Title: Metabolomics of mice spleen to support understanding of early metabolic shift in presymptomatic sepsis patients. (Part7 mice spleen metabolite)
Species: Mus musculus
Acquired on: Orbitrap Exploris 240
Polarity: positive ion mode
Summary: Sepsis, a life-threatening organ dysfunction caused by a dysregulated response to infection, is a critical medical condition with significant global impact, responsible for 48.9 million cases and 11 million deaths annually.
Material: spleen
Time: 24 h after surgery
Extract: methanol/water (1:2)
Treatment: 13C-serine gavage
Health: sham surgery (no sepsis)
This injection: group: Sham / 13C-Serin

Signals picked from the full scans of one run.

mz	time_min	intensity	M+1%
782.105	6.34	5.5e5	106
227.175	6.34	5.4e5	-
390.177	6.34	5.3e5	-
73.291	6.34	4.8e5	-
673.093	6.34	4.6e5	85
836.417	6.34	4.2e5	-
706.437	6.34	3.8e5	-
73.319	6.34	3.4e5	-
432.282	6.34	3.3e5	-
621.359	6.34	3.0e5	-
681.372	6.35	2.5e6	61
292.129	6.35	2.4e6	-
574.641	6.35	2.2e6	92
130.159	6.35	1.9e6	-
681.121	6.35	1.8e6	135
481.751	6.35	1.5e6	46
259.105	6.35	1.2e6	-
557.946	6.35	1.1e6	81
417.217	6.35	6.3e5	-
907.826	6.35	5.9e5	212
385.245	6.35	5.0e5	-
330.202	6.35	4.3e5	-
355.138	6.35	3.2e5	-
861.959	6.35	3.0e5	-
354.201	6.35	2.8e5	-
265.175	6.35	2.7e5	-
663.118	6.36	2.5e6	58
693.831	6.36	2.0e6	82
199.144	6.36	1.8e6	-
662.867	6.36	1.8e6	114
462.890	6.36	1.4e6	72
324.190	6.36	1.3e6	15
327.201	6.36	1.3e6	-
546.267	6.36	1.2e6	-
883.821	6.36	5.4e5	-
503.325	6.36	5.3e5	-
421.281	6.36	5.1e5	-
699.381	6.36	4.1e5	-
415.194	6.36	3.8e5	-
449.287	6.36	3.4e5	-
